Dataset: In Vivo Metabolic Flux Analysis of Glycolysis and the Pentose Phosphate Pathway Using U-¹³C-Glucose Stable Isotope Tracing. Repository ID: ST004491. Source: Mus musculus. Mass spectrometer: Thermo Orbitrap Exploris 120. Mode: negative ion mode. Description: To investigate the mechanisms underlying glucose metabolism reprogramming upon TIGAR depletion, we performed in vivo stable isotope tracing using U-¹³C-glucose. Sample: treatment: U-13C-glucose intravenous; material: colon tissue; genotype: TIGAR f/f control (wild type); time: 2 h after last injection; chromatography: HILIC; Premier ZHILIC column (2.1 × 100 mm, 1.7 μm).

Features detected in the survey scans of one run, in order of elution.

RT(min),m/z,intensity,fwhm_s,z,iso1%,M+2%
0.57,530.3254,2.5e5,3,-,-,-
0.57,134.0472,1.8e6,2,-,-,-
0.57,296.0823,1.1e6,1,-,-,-
0.57,438.2991,9.8e5,2,1,26,-
0.57,369.2280,9.1e5,2,1,31,-
0.57,329.1905,8.6e5,1,-,-,-
0.57,455.2884,7.6e5,2,1,23,-
0.57,331.2491,6.7e5,2,-,-,-
0.57,570.3410,6.3e5,3,-,-,-
0.57,327.2177,5.3e5,2,-,-,-
0.57,914.6491,5.0e5,2,1,49,-
0.57,408.2521,4.5e5,1,-,-,-
0.57,192.0700,4.4e5,1,-,-,-
0.57,381.2647,4.3e5,2,-,-,-
0.57,872.6017,4.3e5,1,1,27,-
0.57,804.5040,3.8e5,1,-,-,-
0.57,844.5712,3.6e5,1,-,-,-
0.57,828.5765,3.6e5,1,-,-,-
0.57,487.3063,3.2e5,3,-,-,-
0.57,912.6335,3.1e5,1,-,-,-
0.57,438.2625,2.8e5,2,-,-,-
0.57,301.1574,2.8e5,1,-,-,-
0.57,424.2470,2.7e5,3,-,-,-
0.57,311.1865,2.6e5,2,-,-,-
0.57,499.2674,2.5e5,2,-,-,-
0.57,783.5782,1.5e6,1,1,50,-
0.57,383.2439,1.2e6,3,1,28,-
0.57,491.2107,1.1e6,2,1,31,-
0.57,427.2622,5.2e5,2,-,-,-
0.57,498.2894,4.2e5,3,-,-,-
0.57,496.3047,3.5e5,2,-,-,-
0.57,508.2239,2.5e5,2,-,-,-
0.57,429.2590,2.4e5,2,-,-,-
0.57,489.3219,2.4e5,3,-,-,-
0.58,405.2644,9.1e5,7,-,-,-
0.58,80.9652,4.9e5,2,-,-,-
0.58,487.2734,3.3e5,4,-,-,-
0.58,870.5861,2.4e5,2,-,-,-
0.58,117.9287,9.9e5,2,-,-,-
0.58,201.0255,6.2e5,6,-,-,-
0.58,191.9838,4.0e5,28,-,-,-
0.58,465.2857,3.9e5,3,-,-,-
0.58,512.2687,3.2e5,2,-,-,-
0.59,204.1241,5.4e5,4,-,-,-
0.59,451.3065,3.5e5,5,-,-,-
0.60,112.9856,1.2e6,3,-,-,-
0.60,109.0295,4.7e5,2,-,-,-
0.62,206.9969,2.4e5,2,-,-,-
0.63,114.9341,6.2e5,2,-,-,-
0.63,636.3493,2.8e5,14,-,-,-
0.64,125.0357,2.9e5,5,-,-,-
0.65,117.9287,1.5e6,4,-,-,-
0.65,112.0517,7.0e5,3,-,-,-
0.67,613.2634,3.0e5,19,-,-,-
0.70,112.0517,7.5e5,13,-,-,-
0.70,114.9341,7.1e5,4,-,-,-
0.70,117.9287,1.5e6,4,-,-,-
0.71,241.0830,1.3e6,6,-,-,-
0.71,168.9894,1.2e6,9,-,-,-
0.71,158.9391,2.1e6,3,-,-,-
0.71,247.0282,3.9e5,4,1,10,-
0.72,89.0244,4.4e5,4,-,-,-
0.74,73.0295,4.9e5,12,-,-,-
0.74,174.0230,2.9e5,5,-,-,-
0.75,158.9391,2.0e6,4,-,-,-
0.75,160.9355,5.5e5,11,-,-,-
0.75,173.9866,2.6e5,3,-,-,-
0.76,137.0244,3.5e5,4,-,-,-
0.76,171.1027,2.6e5,13,-,-,-
0.77,271.9404,2.9e5,12,-,-,-
0.77,154.9474,2.5e5,13,-,-,-
0.80,158.9391,1.9e6,3,-,-,-
0.80,229.9298,3.6e5,12,-,-,-
0.80,129.0557,8.8e5,4,-,-,-
0.81,161.9136,3.8e5,13,-,-,-
0.82,114.9341,7.8e5,2,-,-,-
0.82,182.0459,7.7e5,4,1,10,-
0.82,117.9287,1.7e6,1,-,-,-
0.83,286.9820,3.3e5,3,1,12,-
0.84,606.3526,1.1e6,3,1,36,12
0.84,210.9453,7.7e5,2,1,8,-
0.84,188.0023,6.9e5,2,-,-,-
0.84,118.9269,5.2e5,21,-,-,-
0.84,227.9587,4.0e5,3,-,-,-
0.84,338.9880,2.6e5,2,1,13,38
0.84,634.3843,2.6e5,3,-,-,-
0.84,117.9287,2.0e6,2,-,-,-
0.84,265.1479,1.3e6,19,1,12,-
0.84,339.9859,3.7e5,2,1,24,-
0.84,293.1798,3.5e5,9,1,16,-
0.84,226.9608,3.3e5,4,1,14,48
0.84,112.0171,3.3e5,2,-,-,-
0.84,245.0292,2.4e5,2,-,-,-
0.84,158.9391,1.9e6,4,-,-,-
0.84,114.9341,9.6e5,3,-,-,-
0.84,114.0301,4.3e5,3,-,-,-
0.84,287.9799,3.4e5,3,-,-,-
0.84,278.9670,2.8e5,2,1,16,37
0.85,115.0765,2.7e5,5,-,-,-
0.85,192.9812,2.5e5,2,-,-,-
